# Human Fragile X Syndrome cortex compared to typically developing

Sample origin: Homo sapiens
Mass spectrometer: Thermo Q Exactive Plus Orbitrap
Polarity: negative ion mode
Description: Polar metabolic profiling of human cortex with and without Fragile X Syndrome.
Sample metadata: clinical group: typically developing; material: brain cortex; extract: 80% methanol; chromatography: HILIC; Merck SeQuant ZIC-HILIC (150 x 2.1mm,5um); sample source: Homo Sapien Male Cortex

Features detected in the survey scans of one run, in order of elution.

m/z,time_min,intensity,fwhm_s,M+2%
128.047,8.35,5.1e4,13,-
231.044,8.35,4.1e4,21,-
493.053,8.35,3.8e4,7,-
313.113,8.38,2.4e5,9,-
200.056,8.38,2.1e5,23,-
471.071,8.38,1.4e5,7,-
126.055,8.38,1.0e5,17,-
189.053,8.38,9.5e4,20,-
313.071,8.38,8.9e4,7,-
234.008,8.38,6.8e4,10,-
183.017,8.38,6.5e4,17,-
141.091,8.38,6.3e4,20,-
123.999,8.38,5.5e4,7,-
377.002,8.38,5.1e4,9,-
220.178,8.38,4.9e4,4,-
295.032,8.38,4.9e4,14,-
156.066,8.38,4.5e4,11,-
490.151,8.38,1.4e5,7,-
265.019,8.38,7.1e4,10,-
101.023,8.40,3.5e5,30,-
292.059,8.40,2.0e5,10,-
145.052,8.40,1.6e5,17,-
165.018,8.40,1.5e5,23,-
171.077,8.40,1.3e5,23,-
374.070,8.40,1.3e5,10,-
110.035,8.40,8.1e4,18,-
117.055,8.40,7.7e4,14,-
121.051,8.40,7.2e4,6,-
162.957,8.40,6.9e4,21,-
168.014,8.40,6.9e4,13,-
255.082,8.40,6.1e4,29,-
261.073,8.40,5.7e4,14,-
187.973,8.40,5.2e4,11,-
353.073,8.40,4.6e4,10,-
684.134,8.40,3.9e4,23,-
466.124,8.41,5.3e4,17,-
363.074,8.41,4.0e4,9,-
124.001,8.42,2.7e5,9,-
126.010,8.42,2.4e5,9,-
121.040,8.42,2.0e5,153,-
83.024,8.42,2.0e5,4,-
98.023,8.42,1.8e5,30,-
71.012,8.42,1.7e5,9,-
379.093,8.42,1.6e5,9,-
253.002,8.42,1.5e5,17,-
82.028,8.42,1.1e5,26,-
146.024,8.42,1.1e5,175,-
225.061,8.42,8.4e4,10,-
97.039,8.42,8.2e4,14,-
107.024,8.42,7.9e4,6,-
123.055,8.42,7.8e4,11,-
95.024,8.42,7.6e4,6,-
237.071,8.42,7.5e4,20,-
82.040,8.42,7.2e4,6,-
124.021,8.42,7.0e4,14,-
395.100,8.42,6.9e4,7,-
225.904,8.42,6.7e4,20,-
154.086,8.42,6.4e4,23,-
110.024,8.42,5.0e4,9,-
302.044,8.42,4.1e4,4,-
182.045,8.42,3.9e4,7,-
410.088,8.42,3.7e4,7,-
356.976,8.43,1.1e5,7,-
423.095,8.43,1.1e5,7,-
470.061,8.43,8.2e4,9,-
630.121,8.43,4.3e4,9,-
357.027,8.43,3.7e4,11,-
364.089,8.45,2.1e5,9,-
175.013,8.45,1.7e5,10,-
124.019,8.45,7.8e4,9,-
143.070,8.45,7.6e4,164,-
213.186,8.45,5.5e4,17,-
145.086,8.45,5.4e4,7,-
302.036,8.45,5.4e4,13,-
286.978,8.45,5.2e4,20,-
110.999,8.45,5.2e4,23,-
185.118,8.45,4.9e4,27,-
374.039,8.45,4.3e4,16,-
127.075,8.45,4.2e4,10,-
273.000,8.45,4.0e4,20,-
374.054,8.45,3.9e4,11,-
349.058,8.45,1.4e5,11,-
378.073,8.45,9.6e4,11,-
396.006,8.45,6.0e4,12,26
505.107,8.45,4.4e4,9,-
379.069,8.47,3.3e5,11,3
113.034,8.47,2.2e5,17,-
312.937,8.47,1.1e5,23,-
323.029,8.47,9.1e4,26,-
337.078,8.47,8.9e4,11,-
93.972,8.47,8.2e4,13,-
163.999,8.47,6.8e4,14,-
185.154,8.47,6.7e4,11,-
251.018,8.47,6.3e4,13,-
335.095,8.47,5.1e4,17,-
371.084,8.47,4.2e4,9,-
436.024,8.47,3.7e4,11,-
411.984,8.47,3.6e4,11,-
278.999,8.50,2.4e5,14,-
145.051,8.50,1.8e5,6,-
